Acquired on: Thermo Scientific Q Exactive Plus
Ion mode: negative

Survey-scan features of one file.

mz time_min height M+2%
513.3435 9.80 2.6e5 6
146.9660 9.82 5.6e5 -
269.1397 9.82 2.8e5 -
112.9856 9.82 1.1e6 -
514.2845 9.82 1.7e5 -
499.3279 9.82 1.6e5 -
309.1346 9.82 1.2e5 -
445.1902 9.83 3.3e5 -
587.2877 9.83 9.7e4 -
423.1485 9.84 1.5e5 -
413.2546 9.85 4.6e5 4
407.2804 9.86 3.8e5 -
453.2857 9.86 1.8e5 -
781.4087 9.88 1.3e5 -
442.1904 9.89 9.9e5 2
555.2235 9.89 2.2e5 7
432.2425 9.90 3.1e5 4
423.2751 9.91 1.0e6 4
146.9660 9.91 5.6e5 -
491.2629 9.91 1.1e5 -
486.2707 9.91 1.0e5 16
359.1713 9.92 2.6e5 -
468.2141 9.92 1.8e5 8
513.3434 9.92 1.2e5 -
827.4158 9.93 5.5e5 12
495.1774 9.93 2.0e5 -
392.2114 9.94 2.8e5 -
450.2974 9.94 2.5e5 -
267.1241 9.96 6.5e5 -
458.2761 9.97 1.8e5 -
544.3396 9.97 2.0e5 8
412.1802 9.99 7.2e5 3
651.3865 9.99 1.3e5 10
825.4370 10.00 1.1e5 -
565.3231 10.00 4.1e5 6
451.2704 10.00 1.9e5 -
146.9661 10.01 6.2e5 -
466.1986 10.01 2.6e5 -
443.1748 10.01 2.2e5 -
223.0978 10.03 5.7e5 -
